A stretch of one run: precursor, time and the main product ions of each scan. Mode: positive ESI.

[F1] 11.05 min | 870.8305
226.948 / 905
334.085 / 94
343.983 / 92
425.327 / 98
430.821 / 105
430.909 / 273
438.500 / 763
439.508 / 348
440.514 / 105
441.292 / 704
442.303 / 192
443.228 / 116
453.290 / 96
455.308 / 999
456.309 / 230
480.538 / 96
494.561 / 92
495.578 / 94
498.897 / 122
524.828 / 157
535.253 / 107
566.891 / 234
593.258 / 107
594.275 / 94
594.330 / 90
646.425 / 92
804.498 / 96
867.729 / 116

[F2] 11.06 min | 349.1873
145.957 / 510
213.100 / 595
309.116 / 446
332.186 / 415
347.113 / 563
347.163 / 999
347.218 / 510
347.253 / 361

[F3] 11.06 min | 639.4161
129.978 / 328
136.110 / 227
158.972 / 227
184.884 / 243
197.979 / 233
203.174 / 254
209.112 / 259
226.950 / 999
228.963 / 275
250.915 / 227
265.957 / 444
283.259 / 233
300.782 / 259
303.102 / 227
331.903 / 238
336.279 / 227
345.015 / 243
363.952 / 259
402.804 / 227
439.154 / 264
486.362 / 243
491.534 / 233
502.395 / 238
569.315 / 730
570.306 / 323
636.393 / 561
637.366 / 338
637.445 / 328

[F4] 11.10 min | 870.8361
129.988 / 107
150.052 / 113
158.963 / 165
173.051 / 101
226.950 / 695
265.963 / 199
278.997 / 109
294.933 / 91
362.920 / 228
430.911 / 153
436.323 / 99
438.502 / 999
439.506 / 467
441.291 / 417
442.305 / 187
455.312 / 487
455.359 / 103
456.312 / 149
481.568 / 111
494.577 / 125
561.457 / 103
566.891 / 169
634.886 / 113
677.960 / 93
702.850 / 163
702.885 / 107
770.877 / 115
838.842 / 103

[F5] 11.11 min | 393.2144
109.099 / 489
149.028 / 629
158.965 / 999
222.086 / 423
226.950 / 771
229.760 / 391
239.247 / 554
256.970 / 445
302.241 / 412
302.923 / 402
305.197 / 434
306.209 / 510
325.129 / 500
391.207 / 412
391.250 / 456
391.279 / 347

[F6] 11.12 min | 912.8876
129.992 / 80
211.202 / 77
226.947 / 165
265.960 / 85
268.950 / 82
282.820 / 72
292.957 / 73
349.068 / 73
389.229 / 88
415.329 / 75
430.914 / 97
438.494 / 185
441.291 / 85
455.302 / 128
456.311 / 82
480.551 / 363
482.549 / 75
494.564 / 999
495.569 / 266
496.569 / 97
506.765 / 102
571.221 / 77
666.818 / 92
864.261 / 83
880.527 / 77
909.656 / 95
910.558 / 102
911.266 / 75

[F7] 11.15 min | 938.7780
129.985 / 194
158.962 / 242
189.012 / 104
226.950 / 999
266.965 / 88
294.174 / 121
294.943 / 83
339.004 / 83
362.927 / 184
365.964 / 96
390.898 / 135
401.950 / 94
414.444 / 96
430.907 / 196
494.556 / 106
495.564 / 152
509.415 / 90
519.663 / 86
522.599 / 302
523.591 / 144
524.605 / 117
566.888 / 94
610.914 / 86
634.883 / 104
703.875 / 92
746.034 / 88
770.850 / 144
771.516 / 92

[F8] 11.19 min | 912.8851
162.993 / 79
226.952 / 458
228.953 / 71
243.173 / 103
245.107 / 84
265.968 / 122
270.309 / 74
292.953 / 72
306.899 / 77
352.818 / 72
384.179 / 77
430.910 / 108
434.901 / 71
455.317 / 75
469.919 / 74
484.372 / 71
494.565 / 999
495.567 / 429
496.576 / 125
497.571 / 69
522.601 / 112
561.361 / 72
605.902 / 71
674.894 / 77
724.303 / 79
779.097 / 71
909.541 / 96
910.563 / 96

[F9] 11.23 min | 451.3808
141.122 / 696
187.071 / 681
199.171 / 560
213.111 / 621
216.990 / 621
284.807 / 591
293.171 / 530
315.189 / 621
384.197 / 545
391.189 / 575
393.195 / 696
393.226 / 530
406.126 / 666
406.230 / 696
413.260 / 560
419.246 / 681
448.260 / 394
448.776 / 621
449.208 / 999
449.300 / 469
449.345 / 575

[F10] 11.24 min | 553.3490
122.096 / 43
137.107 / 32
153.127 / 33
158.963 / 30
184.894 / 30
209.018 / 43
232.127 / 43
282.999 / 30
287.146 / 37
288.145 / 27
337.155 / 30
364.164 / 28
368.399 / 28
441.210 / 185
442.216 / 51
465.237 / 31
483.342 / 28
485.225 / 27
485.274 / 33
497.276 / 999
498.279 / 407
499.280 / 94
538.306 / 31
550.618 / 45
551.351 / 300
551.620 / 39
551.833 / 52
553.345 / 52

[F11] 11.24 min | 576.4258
171.942 / 73
239.157 / 72
251.042 / 170
252.048 / 84
252.076 / 73
307.109 / 311
308.110 / 103
363.166 / 666
364.173 / 191
365.182 / 82
375.832 / 75
395.218 / 90
405.216 / 70
407.187 / 162
408.187 / 90
419.230 / 70
469.333 / 73
475.293 / 356
476.294 / 221
477.306 / 72
505.326 / 118
506.330 / 96
520.350 / 999
521.354 / 224
522.361 / 107
573.329 / 160
573.844 / 126
574.507 / 82

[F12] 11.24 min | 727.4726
122.096 / 573
226.956 / 879
235.163 / 613
262.099 / 613
285.133 / 586
320.865 / 985
353.225 / 546
365.194 / 746
369.248 / 719
430.909 / 639
501.333 / 666
520.283 / 639
541.348 / 586
550.743 / 599
557.350 / 573
566.876 / 786
569.309 / 546
593.801 / 679
594.810 / 559
611.941 / 653
641.347 / 559
657.362 / 892
658.785 / 573
660.802 / 759
685.424 / 812
711.667 / 573
724.547 / 573
725.567 / 999

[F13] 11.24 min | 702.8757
145.900 / 96
146.094 / 112
158.961 / 592
159.965 / 112
172.169 / 99
173.078 / 291
177.135 / 110
226.948 / 999
227.949 / 107
256.898 / 101
271.081 / 92
279.079 / 101
294.938 / 145
338.736 / 101
362.923 / 289
430.909 / 815
431.927 / 131
456.840 / 127
469.922 / 96
485.282 / 94
498.904 / 149
566.883 / 217
567.897 / 96
568.882 / 88
634.857 / 131
635.405 / 90
639.402 / 166
700.762 / 160

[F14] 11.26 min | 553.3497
209.019 / 32
242.270 / 21
283.053 / 28
295.079 / 22
337.276 / 21
362.912 / 23
441.216 / 71
442.219 / 23
497.171 / 20
497.277 / 999
498.282 / 312
499.283 / 85
550.367 / 37
550.625 / 72
551.351 / 323
551.408 / 51
551.624 / 31
551.831 / 33
553.352 / 62

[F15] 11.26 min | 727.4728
106.950 / 395
123.096 / 338
149.056 / 330
158.961 / 346
219.103 / 371
226.947 / 999
252.874 / 919
286.816 / 387
287.160 / 387
318.239 / 371
320.856 / 935
362.915 / 427
422.227 / 395
447.256 / 387
474.930 / 403
487.319 / 443
507.162 / 435
524.830 / 580
556.870 / 355
558.351 / 443
592.814 / 540
657.359 / 500
661.808 / 338
685.429 / 774
696.895 / 387
723.492 / 355
725.347 / 411
725.537 / 492

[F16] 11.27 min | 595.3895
158.959 / 145
184.887 / 130
226.950 / 359
226.989 / 142
237.133 / 163
252.881 / 148
261.095 / 139
268.300 / 193
269.014 / 130
279.149 / 127
326.080 / 145
362.925 / 359
376.296 / 130
388.849 / 285
430.911 / 202
441.215 / 213
456.842 / 139
495.570 / 130
497.278 / 999
498.188 / 136
498.278 / 181
524.827 / 145
525.287 / 178
525.367 / 130
553.324 / 160
556.983 / 130
566.327 / 130
592.388 / 136

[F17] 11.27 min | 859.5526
139.150 / 189
158.964 / 171
189.089 / 149
220.141 / 189
226.946 / 601
255.138 / 215
265.960 / 295
292.109 / 204
361.200 / 168
388.148 / 179
430.906 / 292
431.921 / 146
438.135 / 171
438.500 / 999
440.501 / 160
441.296 / 390
442.298 / 149
444.285 / 149
446.890 / 179
483.898 / 179
494.559 / 222
495.577 / 142
507.287 / 186
518.823 / 142
555.350 / 153
585.874 / 197
728.497 / 157
857.665 / 168

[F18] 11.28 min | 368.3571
122.134 / 56
149.938 / 52
182.801 / 44
184.894 / 50
184.931 / 47
188.010 / 59
197.981 / 50
201.035 / 62
221.145 / 37
222.019 / 66
227.953 / 45
231.126 / 42
252.881 / 102
282.315 / 999
283.315 / 274
284.320 / 47
297.156 / 40
298.310 / 45
301.177 / 95
308.328 / 250
313.324 / 45
320.860 / 74
326.340 / 895
327.214 / 40
327.344 / 182
328.342 / 55
366.179 / 48
366.368 / 42

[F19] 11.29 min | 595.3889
129.986 / 93
184.887 / 137
226.950 / 289
251.149 / 91
254.289 / 95
279.087 / 89
282.322 / 89
294.946 / 151
304.971 / 87
306.126 / 87
306.885 / 85
322.304 / 91
325.056 / 97
362.925 / 248
441.217 / 87
509.268 / 114
523.260 / 91
525.292 / 515
528.408 / 103
551.859 / 85
552.382 / 91
563.348 / 120
579.483 / 91
592.390 / 99
592.622 / 89
593.350 / 91
593.388 / 89
595.382 / 999

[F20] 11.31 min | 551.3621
122.094 / 303
129.986 / 575
188.065 / 348
226.949 / 522
243.077 / 378
252.881 / 363
283.065 / 348
298.355 / 348
299.370 / 401
319.139 / 469
341.370 / 378
345.900 / 341
425.218 / 401
431.448 / 318
437.330 / 424
465.232 / 575
465.515 / 318
481.263 / 999
483.380 / 310
505.344 / 341
507.797 / 394
510.428 / 310
514.379 / 310
534.552 / 348
548.449 / 318
548.563 / 401
549.316 / 454
549.445 / 325

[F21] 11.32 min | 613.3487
158.960 / 80
182.904 / 75
198.134 / 73
226.946 / 183
270.974 / 79
272.004 / 79
273.102 / 73
320.891 / 92
331.263 / 79
336.226 / 69
349.192 / 110
395.157 / 73
400.035 / 69
404.246 / 69
406.959 / 73
450.273 / 80
474.928 / 71
525.202 / 92
551.415 / 69
559.450 / 75
576.378 / 75
576.880 / 99
609.687 / 86
610.301 / 94
610.391 / 118
610.690 / 84
611.343 / 77
613.341 / 999

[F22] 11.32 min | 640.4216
129.075 / 139
129.986 / 150
161.017 / 114
184.885 / 125
228.943 / 119
255.238 / 128
265.954 / 144
266.969 / 128
284.151 / 130
288.148 / 139
305.148 / 125
306.886 / 142
357.192 / 136
391.813 / 119
401.927 / 133
449.193 / 122
467.557 / 125
470.320 / 142
471.339 / 133
505.941 / 139
554.860 / 133
569.313 / 119
576.402 / 139
637.453 / 122
637.537 / 122
637.644 / 122
638.660 / 128
640.412 / 999

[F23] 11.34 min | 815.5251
150.128 / 615
158.965 / 999
184.105 / 615
219.094 / 654
226.949 / 820
265.956 / 538
270.983 / 858
271.151 / 589
272.900 / 564
331.976 / 654
362.926 / 871
399.269 / 589
461.533 / 704
469.917 / 538
495.567 / 730
542.928 / 807
563.282 / 641
583.884 / 577
609.079 / 679
611.067 / 641
678.944 / 538
746.448 / 564
811.683 / 538
811.809 / 615
812.671 / 807
813.286 / 538
813.510 / 654
813.590 / 589

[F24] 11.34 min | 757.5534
140.079 / 65
148.977 / 67
158.962 / 65
159.108 / 69
175.062 / 65
226.951 / 191
227.196 / 69
284.819 / 67
293.151 / 65
295.155 / 98
320.870 / 80
326.886 / 85
337.219 / 70
362.916 / 82
391.202 / 65
413.263 / 83
422.876 / 74
488.868 / 83
489.879 / 77
566.887 / 92
634.410 / 92
648.838 / 77
669.332 / 70
693.244 / 75
703.427 / 77
715.562 / 74
755.446 / 340
757.544 / 999

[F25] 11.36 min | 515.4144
92.001 / 34
122.090 / 32
158.962 / 46
171.144 / 32
193.059 / 36
193.118 / 895
194.123 / 110
226.950 / 65
236.836 / 35
237.108 / 999
237.145 / 43
238.114 / 127
239.108 / 34
242.924 / 37
284.170 / 33
303.987 / 37
338.136 / 34
379.907 / 34
447.985 / 36
449.782 / 34
453.783 / 57
471.413 / 35
485.292 / 36
499.442 / 33
512.424 / 48
513.242 / 54
513.297 / 80
513.396 / 91

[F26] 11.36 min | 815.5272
151.105 / 363
158.960 / 560
217.107 / 348
226.949 / 999
266.195 / 356
282.943 / 371
301.183 / 621
362.928 / 923
404.935 / 424
405.949 / 356
430.913 / 651
471.943 / 454
473.349 / 363
474.935 / 371
498.815 / 356
508.942 / 401
540.913 / 590
557.881 / 363
609.979 / 431
631.135 / 447
664.430 / 401
682.974 / 416
804.077 / 401
811.612 / 363
812.549 / 356
813.479 / 401
813.532 / 477
813.603 / 568

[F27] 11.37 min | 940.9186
158.961 / 180
226.949 / 728
265.959 / 111
281.930 / 74
362.923 / 136
363.925 / 98
388.839 / 72
394.808 / 72
427.322 / 77
430.918 / 113
455.269 / 83
494.564 / 999
495.566 / 284
496.570 / 82
497.443 / 77
498.890 / 154
507.382 / 74
522.591 / 181
523.404 / 74
523.589 / 96
524.596 / 85
566.881 / 75
605.887 / 83
611.214 / 74
634.877 / 157
702.861 / 95
711.122 / 75
770.845 / 160

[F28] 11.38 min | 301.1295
125.139 / 60
184.888 / 163
185.890 / 57
215.028 / 52
217.892 / 48
225.143 / 41
231.077 / 48
243.117 / 41
252.879 / 53
283.169 / 45
285.084 / 60
287.100 / 48
299.099 / 76
299.132 / 105
299.184 / 38
301.127 / 999

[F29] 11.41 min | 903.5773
107.080 / 145
226.951 / 999
362.927 / 129
430.914 / 296
431.918 / 129
469.326 / 248
480.551 / 184
494.555 / 145
498.898 / 348
503.241 / 173
520.246 / 180
521.243 / 138
537.250 / 147
539.256 / 144
547.268 / 126
565.248 / 250
566.236 / 151
606.289 / 128
607.241 / 142
625.260 / 528
626.263 / 315
634.876 / 280
702.865 / 270
770.852 / 219
771.862 / 175
883.533 / 149
885.559 / 142
901.545 / 495

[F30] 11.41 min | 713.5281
144.997 / 200
158.957 / 209
176.024 / 200
201.238 / 195
226.948 / 380
250.071 / 205
271.082 / 185
283.218 / 209
290.085 / 205
304.977 / 214
362.935 / 219
378.869 / 195
401.930 / 244
404.933 / 185
430.930 / 302
464.321 / 297
494.526 / 287
495.580 / 219
516.551 / 253
591.497 / 190
609.365 / 229
611.076 / 200
647.566 / 200
702.455 / 185
711.426 / 999
711.481 / 604
711.762 / 263
711.961 / 195

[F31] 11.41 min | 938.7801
158.962 / 185
218.085 / 79
226.949 / 485
256.958 / 88
260.922 / 86
292.957 / 77
294.939 / 76
317.189 / 79
363.261 / 88
391.921 / 77
401.934 / 86
428.858 / 76
430.905 / 227
431.909 / 88
494.564 / 999
495.561 / 536
498.898 / 134
518.371 / 95
522.593 / 204
524.608 / 100
527.880 / 90
567.892 / 76
634.870 / 132
718.716 / 79
740.483 / 77
770.839 / 190
800.987 / 79
936.557 / 77

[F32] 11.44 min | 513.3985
129.989 / 90
140.973 / 104
169.832 / 80
172.111 / 80
200.964 / 73
215.176 / 85
226.948 / 191
235.091 / 999
236.093 / 280
266.961 / 87
307.686 / 82
341.162 / 75
343.969 / 69
421.180 / 76
441.759 / 68
453.774 / 69
466.531 / 69
469.319 / 101
469.355 / 208
470.333 / 75
470.362 / 155
471.368 / 137
472.253 / 85
479.438 / 96
483.955 / 73
510.408 / 69
511.400 / 85
511.848 / 76

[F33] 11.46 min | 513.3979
151.039 / 80
171.930 / 79
172.118 / 101
172.878 / 89
235.095 / 817
236.095 / 110
238.159 / 75
242.929 / 75
263.275 / 80
319.132 / 84
320.000 / 89
320.854 / 73
320.884 / 75
345.230 / 86
361.160 / 93
428.196 / 100
464.116 / 73
469.327 / 73
469.356 / 110
470.368 / 133
471.354 / 77
493.566 / 100
508.290 / 98
510.557 / 121
511.404 / 130
511.567 / 110
511.845 / 84
513.390 / 999

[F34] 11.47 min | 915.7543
158.963 / 36
226.951 / 54
261.209 / 31
301.160 / 31
307.116 / 34
307.901 / 30
323.094 / 38
370.092 / 31
376.885 / 40
409.924 / 31
430.912 / 32
447.894 / 39
465.386 / 31
466.005 / 30
467.408 / 38
468.371 / 34
469.364 / 999
469.457 / 31
469.806 / 41
470.366 / 346
471.369 / 43
477.269 / 31
481.553 / 58
494.565 / 186
495.571 / 128
650.250 / 40
703.856 / 31
913.621 / 41

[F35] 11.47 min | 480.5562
116.057 / 41
143.065 / 50
149.023 / 43
150.033 / 43
175.147 / 47
185.053 / 39
187.056 / 40
228.266 / 37
238.260 / 45
240.269 / 41
242.283 / 40
243.941 / 37
259.289 / 44
270.296 / 38
286.302 / 47
343.989 / 36
349.169 / 52
364.896 / 40
383.361 / 36
433.364 / 43
439.242 / 41
441.298 / 170
442.311 / 65
474.308 / 41
477.272 / 38
478.191 / 36
478.281 / 60
480.550 / 999

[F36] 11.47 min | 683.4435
132.984 / 62
133.014 / 60
134.098 / 73
158.966 / 57
198.131 / 67
204.038 / 56
205.117 / 53
226.947 / 164
226.968 / 116
249.203 / 53
271.705 / 73
287.151 / 65
320.873 / 54
359.038 / 52
371.230 / 66
405.258 / 56
415.195 / 52
440.323 / 57
443.423 / 66
469.944 / 60
498.910 / 58
545.263 / 70
598.309 / 54
609.451 / 64
613.352 / 61
614.336 / 54
635.349 / 54
683.434 / 999

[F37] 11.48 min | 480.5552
127.142 / 48
184.891 / 52
203.240 / 34
227.203 / 38
243.289 / 40
254.282 / 35
258.274 / 40
270.320 / 27
271.145 / 35
311.337 / 37
317.169 / 45
324.201 / 43
326.348 / 40
367.856 / 44
370.315 / 42
393.194 / 38
407.213 / 39
413.134 / 34
417.242 / 35
437.260 / 36
437.376 / 35
439.161 / 47
441.302 / 127
442.306 / 49
477.318 / 37
478.109 / 36
478.387 / 35
480.550 / 999

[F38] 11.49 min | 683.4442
119.094 / 40
122.114 / 45
158.960 / 39
160.105 / 49
226.950 / 99
232.089 / 48
235.135 / 44
271.145 / 43
287.135 / 48
291.159 / 41
324.818 / 52
346.816 / 46
362.930 / 47
364.224 / 52
430.917 / 46
440.312 / 36
519.262 / 44
598.349 / 41
621.500 / 45
650.378 / 46
664.150 / 45
678.123 / 38
679.393 / 46
679.855 / 47
680.395 / 39
680.663 / 39
681.399 / 45
683.434 / 999

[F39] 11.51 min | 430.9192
90.975 / 24
127.148 / 21
129.987 / 49
158.965 / 125
166.093 / 22
226.951 / 999
227.955 / 59
312.047 / 24
320.861 / 27
362.926 / 21
375.199 / 21
415.255 / 44
428.290 / 30
428.736 / 21
429.206 / 31
429.316 / 144
429.372 / 58

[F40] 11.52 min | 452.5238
134.024 / 62
160.964 / 60
214.253 / 52
214.997 / 67
216.163 / 54
228.275 / 48
257.964 / 54
287.040 / 52
300.332 / 62
311.295 / 55
315.180 / 48
319.154 / 49
384.961 / 70
393.198 / 58
407.189 / 59
410.198 / 77
415.289 / 55
449.345 / 44
450.187 / 52
450.219 / 49
452.517 / 999

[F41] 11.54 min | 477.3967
137.094 / 722
145.096 / 610
167.996 / 541
199.095 / 541
221.983 / 624
242.928 / 513
243.937 / 610
256.287 / 582
258.286 / 680
267.258 / 610
270.973 / 624
275.167 / 500
307.115 / 513
379.136 / 708
395.140 / 555
410.152 / 652
428.796 / 527
433.342 / 596
441.271 / 610
443.380 / 596
459.281 / 555
460.279 / 999
473.912 / 541
474.492 / 513
475.287 / 805
475.362 / 943
475.465 / 596
475.803 / 666

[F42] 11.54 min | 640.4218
88.991 / 516
122.094 / 449
129.986 / 516
146.996 / 438
165.014 / 471
171.056 / 482
187.110 / 482
221.132 / 561
226.953 / 999
256.230 / 460
261.129 / 606
265.968 / 628
282.318 / 449
301.166 / 460
309.320 / 438
312.299 / 539
419.275 / 471
421.271 / 426
441.279 / 438
520.580 / 449
566.821 / 516
569.291 / 460
602.179 / 471
607.892 / 426
628.413 / 696
636.748 / 471
637.372 / 482
638.537 / 539

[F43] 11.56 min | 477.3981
128.144 / 565
149.024 / 637
175.117 / 608
226.952 / 724
228.271 / 651
252.910 / 913
257.300 / 608
269.971 / 594
270.974 / 521
275.116 / 666
279.192 / 579
280.273 / 521
284.303 / 507
293.184 / 681
362.199 / 753
370.147 / 521
421.228 / 651
443.479 / 637
445.228 / 956
447.221 / 579
459.268 / 594
461.420 / 623
466.182 / 594
474.332 / 999
475.146 / 565
475.792 / 608
475.858 / 898

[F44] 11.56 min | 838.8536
158.961 / 89
161.990 / 86
197.964 / 81
201.082 / 73
226.948 / 999
254.067 / 69
294.937 / 117
329.236 / 73
362.926 / 203
365.171 / 76
372.160 / 73
430.911 / 168
495.846 / 86
498.900 / 99
564.835 / 73
566.882 / 287
567.892 / 193
585.339 / 73
627.966 / 73
634.871 / 119
635.876 / 116
640.512 / 89
701.482 / 74
702.858 / 130
770.854 / 223
773.519 / 74
836.510 / 76
838.844 / 71

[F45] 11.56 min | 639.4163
129.989 / 456
139.070 / 427
199.134 / 407
200.952 / 553
226.886 / 427
226.952 / 553
239.138 / 417
261.120 / 436
265.954 / 602
271.146 / 466
294.935 / 543
307.902 / 563
315.962 / 602
320.860 / 417
336.928 / 485
362.916 / 427
432.920 / 844
477.435 / 524
512.396 / 466
530.497 / 553
553.333 / 475
569.309 / 999
570.349 / 456
607.394 / 436
607.904 / 436
636.318 / 427
637.405 / 737
637.740 / 436

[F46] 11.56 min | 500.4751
158.961 / 274
158.983 / 73
162.939 / 63
184.884 / 77
213.182 / 59
226.948 / 999
243.271 / 62
247.135 / 59
294.932 / 104
318.874 / 57
333.114 / 55
361.230 / 74
362.925 / 156
368.353 / 55
388.845 / 93
430.905 / 96
435.219 / 62
441.290 / 55
441.319 / 55
442.306 / 66
463.196 / 66
463.273 / 60
496.567 / 64
497.299 / 56
497.330 / 86
497.568 / 335
498.311 / 63
498.843 / 75

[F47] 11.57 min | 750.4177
134.101 / 75
136.003 / 83
226.948 / 119
266.879 / 75
296.218 / 71
339.003 / 75
362.927 / 123
379.949 / 81
401.299 / 81
455.318 / 75
547.934 / 71
566.896 / 71
693.342 / 146
695.346 / 104
697.341 / 96
709.374 / 999
710.375 / 648
711.377 / 794
712.375 / 278
713.373 / 109
716.416 / 88
734.384 / 76
740.069 / 81
746.450 / 85
746.849 / 252
747.412 / 113
747.852 / 141
748.838 / 96

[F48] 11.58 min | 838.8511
158.966 / 132
188.933 / 80
226.950 / 999
249.162 / 80
252.879 / 77
284.905 / 96
291.228 / 79
294.942 / 169
333.951 / 82
337.163 / 75
362.928 / 183
363.928 / 77
430.910 / 202
498.899 / 166
503.980 / 82
522.593 / 75
537.898 / 115
541.428 / 130
566.883 / 301
634.870 / 82
650.460 / 74
702.857 / 233
770.859 / 77
771.841 / 92
774.548 / 80
835.474 / 80
835.547 / 121
836.605 / 77

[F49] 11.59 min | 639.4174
108.099 / 385
122.098 / 385
136.107 / 357
149.122 / 449
155.062 / 357
165.017 / 449
170.086 / 385
265.955 / 532
276.154 / 422
293.164 / 403
295.993 / 486
305.140 / 394
310.304 / 376
321.250 / 568
372.169 / 367
469.213 / 449
493.371 / 431
505.290 / 495
510.408 / 477
513.267 / 367
560.262 / 376
565.324 / 468
569.315 / 999
570.315 / 568
636.479 / 385
637.336 / 376
637.408 / 376
637.460 / 651

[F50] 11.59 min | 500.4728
48.942 / 62
154.097 / 63
158.962 / 248
183.064 / 55
184.888 / 119
226.949 / 999
227.968 / 62
250.880 / 50
265.959 / 65
265.987 / 53
283.117 / 52
295.945 / 53
362.924 / 242
371.190 / 57
437.233 / 55
453.334 / 53
456.437 / 62
458.395 / 61
458.946 / 94
459.939 / 50
463.266 / 52
464.283 / 58
497.322 / 67
497.572 / 336
498.426 / 53
498.574 / 53
498.610 / 65
498.788 / 77

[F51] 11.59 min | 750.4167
177.116 / 54
200.950 / 56
226.948 / 149
235.099 / 48
256.979 / 50
265.957 / 50
294.936 / 49
304.982 / 52
345.111 / 48
494.570 / 53
495.562 / 45
522.598 / 59
655.319 / 59
684.436 / 61
685.467 / 50
693.349 / 133
694.355 / 115
695.351 / 65
703.552 / 57
709.376 / 999
710.380 / 424
711.382 / 537
712.373 / 258
713.379 / 78
746.856 / 145
747.480 / 70
747.844 / 192
748.858 / 79

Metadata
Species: Cyanobacteria
Mass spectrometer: maXis
Preparation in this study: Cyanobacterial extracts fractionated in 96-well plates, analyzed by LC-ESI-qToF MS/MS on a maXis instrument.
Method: LC-ESI-qToF MS/MS, maXis
Title: Cyanobacteria
